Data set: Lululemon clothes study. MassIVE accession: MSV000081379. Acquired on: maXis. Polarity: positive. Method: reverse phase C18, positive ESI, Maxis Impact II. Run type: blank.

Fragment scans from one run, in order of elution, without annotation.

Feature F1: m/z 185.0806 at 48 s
strong (>30%): 125.0491 185.0824
medium (5-30%): 85.0645 123.0794 141.0905 142.1142 165.0939 167.0660 167.1060 167.1395

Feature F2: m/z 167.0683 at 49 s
strong (>30%): 167.0693
medium (5-30%): 85.0295 111.0829 121.0923 122.0497 139.0798 141.0927 149.0992

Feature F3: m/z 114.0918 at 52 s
strong (>30%): 114.0917
medium (5-30%): 97.0665

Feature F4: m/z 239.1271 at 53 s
strong (>30%): 81.0723 87.0447 101.0603 106.0390 129.0601 143.0390 153.0891 163.0760 191.0559 209.0732

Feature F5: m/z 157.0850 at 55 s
strong (>30%): 157.0835
medium (5-30%): 95.0870 101.0240 123.0811 131.0835 137.0996 141.0545 141.0805 141.0960 141.1160

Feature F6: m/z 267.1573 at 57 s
strong (>30%): 267.1568
medium (5-30%): 139.1147 151.0750 153.0421 187.1532 207.0650 207.0936 209.0755 209.1170 245.0111

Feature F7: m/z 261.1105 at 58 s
strong (>30%): 245.0892 261.1081
medium (5-30%): 99.0443 127.0723 137.0205 167.1031 183.1349 190.9924 199.1021 224.0611

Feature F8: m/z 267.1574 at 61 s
strong (>30%): 99.0441 267.1567
medium (5-30%): 115.0999 165.1290 183.0995 191.0031 209.1101 227.0155 247.0255 251.2027

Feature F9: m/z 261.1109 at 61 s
strong (>30%): 261.1109
medium (5-30%): 111.0826 127.0765 167.1542 182.0850 197.0753 221.0098 221.0660 225.1262 244.1108

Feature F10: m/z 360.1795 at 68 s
strong (>30%): 163.0749
medium (5-30%): 105.0367 157.0866 163.1010 164.0842 183.1001 185.0478 217.0812 293.0921 297.1839

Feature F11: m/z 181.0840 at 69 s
strong (>30%): 181.0847
medium (5-30%): 109.0977 123.0424 125.0665 131.9772 135.0786 137.0601 159.9746 162.0599 165.0959

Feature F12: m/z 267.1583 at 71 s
strong (>30%): 105.0366 160.0434 249.1324 267.1594
medium (5-30%): 81.0734 155.1113 161.1286 167.0337 182.9923 232.1640

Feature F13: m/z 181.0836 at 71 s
strong (>30%): 123.0431 181.0854
medium (5-30%): 93.0862 95.0466 107.9487 123.0838 125.9683 149.0458 175.0026 177.9838

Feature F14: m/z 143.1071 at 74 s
strong (>30%): 125.0963 143.1045
medium (5-30%): 85.0643 97.0665 97.1007 107.0866 125.0666 127.0903

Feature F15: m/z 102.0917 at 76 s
strong (>30%): 102.0534 102.0915
medium (5-30%): 102.2406 102.4562

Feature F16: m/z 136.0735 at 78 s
strong (>30%): 136.0719
medium (5-30%): 89.0572

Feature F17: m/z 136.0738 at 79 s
strong (>30%): 136.0738
medium (5-30%): 135.0718 135.0996 135.4864 136.2478

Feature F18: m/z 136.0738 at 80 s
strong (>30%): 136.0733
medium (5-30%): 89.0516

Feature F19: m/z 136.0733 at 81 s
strong (>30%): 136.0738
medium (5-30%): 89.0554 93.0706
weak (<5%): 117.0784 117.0935

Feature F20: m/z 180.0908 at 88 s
strong (>30%): 118.0477 125.0976 126.9644 144.1129 160.9133 171.0257 180.0913
medium (5-30%): 172.9976

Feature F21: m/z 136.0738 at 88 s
strong (>30%): 135.0809 136.0728
medium (5-30%): 136.0510 136.0966 136.1175 136.1593

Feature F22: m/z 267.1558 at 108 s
strong (>30%): 267.1569
medium (5-30%): 97.0644 109.0997 115.0700 158.0589 181.1217 199.0794 227.2018 249.1461 260.1344

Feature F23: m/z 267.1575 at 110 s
strong (>30%): 112.0417 141.0543 161.1331 165.0930 267.1566
medium (5-30%): 147.0799 173.0682 213.0884 249.1426 251.1206

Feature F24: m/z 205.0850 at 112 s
strong (>30%): 101.0601 147.0367 170.9555 171.0545 181.9778 187.0579 187.0976 187.1186 189.0460

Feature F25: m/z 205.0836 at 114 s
strong (>30%): 95.0932 151.0766 187.0998 205.0867
medium (5-30%): 93.0678 107.0834 147.0382 147.0829 152.0758 160.9846

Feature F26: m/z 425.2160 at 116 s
strong (>30%): 139.0377 223.0941 225.1096 291.0864
medium (5-30%): 114.0917 123.0447 153.0567 226.1096 291.0543 292.0908

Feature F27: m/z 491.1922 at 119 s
strong (>30%): 291.0868
medium (5-30%): 139.0402 153.0596 169.0500 187.0855 233.0722 253.1168 292.0300 294.0822 306.1461

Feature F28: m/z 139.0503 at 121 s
strong (>30%): 111.0209 139.0540
medium (5-30%): 82.9935 84.9671 102.9732 112.0759 120.9828 121.0507

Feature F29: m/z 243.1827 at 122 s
strong (>30%): 102.0916 207.1372 243.1844
medium (5-30%): 123.1188 124.1231 139.1081 141.0904 171.1175 183.1030 225.0823

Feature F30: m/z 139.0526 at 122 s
strong (>30%): 111.0203 139.0531
medium (5-30%): 82.9327 82.9897 84.9576 95.0854 102.9707 106.0781 112.0253 120.9840
